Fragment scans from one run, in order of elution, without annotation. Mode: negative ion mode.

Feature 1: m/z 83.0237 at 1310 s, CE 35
ms2 = [(56.0004, 1), (65.0133, 1), (83.0238, 100)]

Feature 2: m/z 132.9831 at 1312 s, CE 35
ms2 = [(65.0133, 2), (67.0290, 1), (74.9926, 9), (82.0398, 1), (91.0290, 3), (92.0242, 1), (92.0324, 1), (93.0001, 2), (105.0447, 1), (106.0399, 2), (132.9833, 100)]

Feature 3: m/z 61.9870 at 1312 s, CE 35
ms2 = [(60.9919, 1), (61.9872, 100), (61.9952, 58)]

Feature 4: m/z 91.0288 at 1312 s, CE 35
ms2 = [(50.0024, 22), (59.9661, 2), (64.0180, 3), (65.0132, 2), (74.9895, 26), (91.0289, 100)]

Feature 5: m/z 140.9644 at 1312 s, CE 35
ms2 = [(63.9612, 4), (74.9926, 100), (99.0551, 3), (114.0087, 2), (140.9646, 2)]

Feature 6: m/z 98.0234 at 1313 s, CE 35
ms2 = [(66.0085, 4), (70.0287, 3), (73.9366, 2), (78.9992, 2), (80.0129, 3), (80.0241, 3), (98.0236, 100)]

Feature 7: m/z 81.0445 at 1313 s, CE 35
ms2 = [(58.8920, 1), (63.9611, 1), (64.0180, 4), (65.0133, 17), (81.0446, 100)]

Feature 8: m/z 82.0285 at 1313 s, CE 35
ms2 = [(55.0177, 2), (64.0180, 6), (65.9973, 9), (66.0086, 4), (82.0286, 100)]

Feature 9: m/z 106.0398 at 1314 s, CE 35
ms2 = [(64.0180, 10), (65.0133, 16), (76.1083, 1), (79.0289, 1), (102.9218, 1), (106.0398, 100)]

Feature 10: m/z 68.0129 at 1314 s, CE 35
ms2 = [(50.0024, 36), (65.9973, 3), (68.0130, 100)]

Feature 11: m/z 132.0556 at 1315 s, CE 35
ms2 = [(50.0024, 4), (59.0126, 3), (64.0180, 7), (65.0133, 15), (67.0289, 65), (74.9925, 15), (77.0133, 4), (81.0446, 22), (90.0166, 2), (90.0335, 2), (91.0289, 100), (93.0001, 3), (105.0446, 31), (106.0399, 2), (132.0556, 94)]

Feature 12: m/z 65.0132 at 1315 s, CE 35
ms2 = [(64.0055, 3), (65.0133, 100)]

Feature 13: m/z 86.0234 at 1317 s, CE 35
ms2 = [(58.0285, 3), (63.9873, 3), (64.0589, 3), (68.0130, 4), (86.0235, 100)]

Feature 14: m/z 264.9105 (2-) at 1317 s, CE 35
ms2 = [(74.9924, 11), (172.9758, 19), (190.9738, 7), (198.9558, 6), (203.9465, 18), (204.4467, 8), (212.9520, 7), (216.4372, 7), (216.9359, 27), (221.7032, 11), (221.7139, 6), (225.4430, 25), (225.4536, 7), (225.9414, 62), (226.4420, 10), (229.4270, 7), (229.9259, 14), (238.4328, 16), (238.9315, 59), (238.9475, 19), (239.4317, 14), (246.9320, 8), (247.9482, 9), (251.4224, 15), (251.9077, 8), (251.9201, 43), (251.9313, 8), (252.4211, 9), (260.9246, 9), (264.9109, 10), (273.9271, 17), (282.9167, 8), (290.9220, 100), (308.9328, 63), (316.9013, 20), (378.2913, 6)]

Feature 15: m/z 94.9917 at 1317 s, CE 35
ms2 = [(68.0129, 2), (76.9688, 100), (94.9917, 74)]

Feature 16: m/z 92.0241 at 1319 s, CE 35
ms2 = [(50.0024, 7), (65.0133, 100), (92.0242, 68)]

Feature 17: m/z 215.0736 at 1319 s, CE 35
ms2 = [(63.9613, 1), (64.9690, 1), (65.0133, 1), (65.9570, 12), (66.9648, 23), (74.9926, 2), (92.0493, 3), (93.0528, 4), (93.9754, 1), (112.0600, 1), (122.0355, 1), (132.9832, 3), (136.0229, 1), (138.0386, 3), (139.0419, 2), (142.9964, 4), (143.9998, 6), (144.0081, 5), (146.0349, 1), (147.0999, 9), (148.9609, 13), (149.1156, 14), (151.1219, 1), (158.0073, 2), (159.0107, 3), (171.0191, 1), (172.0033, 1), (174.9404, 3), (188.0824, 1), (188.9536, 1), (192.9507, 2), (192.9719, 1), (215.0737, 100)]

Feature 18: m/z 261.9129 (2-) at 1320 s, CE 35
ms2 = [(50.1738, 7), (54.3234, 6), (55.2888, 6), (55.7636, 6), (57.2584, 6), (60.9919, 13), (74.1801, 7), (74.9926, 31), (92.6041, 6), (101.6102, 6), (103.7439, 7), (123.6845, 7), (123.7288, 8), (125.1226, 6), (140.7800, 7), (216.4372, 8), (222.9427, 15), (224.9422, 14), (226.9244, 6), (231.9490, 18), (235.4329, 8), (235.9329, 47), (236.4339, 9), (244.9391, 38), (245.4391, 7), (248.9243, 19), (249.4237, 15), (257.9289, 89), (258.4293, 60), (261.9131, 100), (270.9185, 56), (271.4187, 18), (279.9206, 8), (428.8844, 20), (469.5085, 6), (489.5150, 7)]

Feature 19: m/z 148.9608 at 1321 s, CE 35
ms2 = [(65.9973, 2), (74.9926, 59), (75.9934, 2), (81.0445, 1), (106.0398, 7), (107.0241, 1), (121.0509, 2), (122.0350, 2), (148.9609, 100)]

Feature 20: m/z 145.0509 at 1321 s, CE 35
ms2 = [(64.0181, 3), (65.0133, 7), (75.9108, 2), (77.0133, 9), (91.0289, 3), (101.0597, 2), (104.0242, 3), (118.0399, 100), (145.0510, 61)]

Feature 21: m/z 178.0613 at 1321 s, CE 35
ms2 = [(61.9872, 45), (65.0134, 44), (65.9974, 48), (67.0290, 36), (68.0130, 43), (74.9927, 23), (81.0447, 40), (82.0399, 84), (83.0238, 36), (95.0238, 40), (95.0603, 35), (97.0396, 33), (106.0400, 21), (107.0239, 33), (108.0555, 26), (109.0396, 65), (119.0241, 59), (121.0397, 22), (133.0398, 26), (135.0552, 29), (136.0507, 69), (148.0513, 31), (150.0663, 26), (151.0507, 79), (160.0507, 34), (178.0618, 100)]

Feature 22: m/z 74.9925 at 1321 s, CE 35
ms2 = [(74.9926, 100)]

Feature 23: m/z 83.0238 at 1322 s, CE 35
ms2 = [(65.0132, 2), (65.9974, 1), (68.0004, 1), (83.0239, 100)]

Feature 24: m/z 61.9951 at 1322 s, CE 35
ms2 = [(60.9920, 1), (61.9872, 100), (61.9952, 59)]

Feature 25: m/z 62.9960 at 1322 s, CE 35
ms2 = [(62.9961, 100)]

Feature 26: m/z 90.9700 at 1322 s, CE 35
ms2 = [(50.0024, 11), (51.0194, 1), (59.9661, 1), (64.0181, 2), (74.9896, 14), (86.0768, 1), (86.9991, 1), (90.9701, 100)]

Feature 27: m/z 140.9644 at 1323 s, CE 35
ms2 = [(63.9613, 5), (74.9926, 100), (99.0551, 4), (114.0087, 3)]

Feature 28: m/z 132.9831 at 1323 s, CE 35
ms2 = [(64.0179, 1), (65.0133, 3), (67.0290, 1), (74.9925, 8), (82.0398, 1), (91.0290, 3), (92.0239, 1), (92.0323, 1), (93.0001, 2), (106.0398, 2), (132.9833, 100)]

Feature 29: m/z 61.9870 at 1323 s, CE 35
ms2 = [(60.9919, 1), (61.9872, 100), (61.9952, 58)]

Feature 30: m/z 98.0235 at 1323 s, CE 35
ms2 = [(66.0085, 4), (70.0286, 4), (77.9173, 2), (80.0242, 3), (98.0235, 100)]

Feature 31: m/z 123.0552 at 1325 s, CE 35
ms2 = [(58.0285, 16), (64.0180, 7), (65.0133, 20), (66.0085, 4), (67.0289, 6), (79.0287, 5), (81.0446, 92), (82.0286, 27), (82.0398, 6), (93.0444, 3), (95.0602, 5), (96.0442, 9), (116.0320, 3), (123.0552, 100)]

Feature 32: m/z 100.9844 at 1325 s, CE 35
ms2 = [(56.9945, 48), (57.0335, 14), (58.0287, 94), (60.9918, 36), (74.9925, 100), (78.9470, 15)]

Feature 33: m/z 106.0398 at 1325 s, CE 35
ms2 = [(59.9867, 1), (64.0180, 10), (65.0133, 17), (69.0574, 1), (79.0289, 1), (87.9242, 1), (102.9223, 1), (106.0399, 100)]

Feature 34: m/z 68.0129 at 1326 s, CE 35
ms2 = [(50.0024, 36), (65.9973, 3), (68.0129, 100)]

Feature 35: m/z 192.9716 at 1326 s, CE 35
ms2 = [(74.9926, 1), (82.0396, 1), (94.9917, 1), (110.0235, 1), (123.0554, 1), (124.0503, 1), (134.0350, 1), (134.9808, 1), (151.0614, 1), (152.9823, 1), (162.9774, 1), (175.9671, 1), (188.9565, 1), (190.9741, 2), (192.9716, 100)]

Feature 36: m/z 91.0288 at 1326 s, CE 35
ms2 = [(50.0024, 19), (59.9661, 1), (64.0181, 5), (65.0133, 3), (74.9895, 20), (91.0289, 100)]

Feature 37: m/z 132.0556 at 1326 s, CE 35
ms2 = [(50.0024, 4), (58.0286, 3), (59.0126, 3), (64.0181, 7), (65.0134, 15), (67.0290, 68), (74.9926, 16), (81.0446, 19), (90.0166, 3), (91.0290, 100), (93.0001, 3), (105.0447, 28), (132.0557, 79)]

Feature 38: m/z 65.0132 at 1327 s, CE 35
ms2 = [(64.0055, 2), (65.0133, 100)]

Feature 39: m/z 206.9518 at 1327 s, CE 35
ms2 = [(74.9925, 1), (132.9833, 7), (206.9519, 100)]

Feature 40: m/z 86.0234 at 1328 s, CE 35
ms2 = [(50.9358, 3), (68.0131, 4), (86.0235, 100)]

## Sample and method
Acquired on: Q Exactive
Run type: pooled QC
Method: HILIC negative mode DDA
Sample: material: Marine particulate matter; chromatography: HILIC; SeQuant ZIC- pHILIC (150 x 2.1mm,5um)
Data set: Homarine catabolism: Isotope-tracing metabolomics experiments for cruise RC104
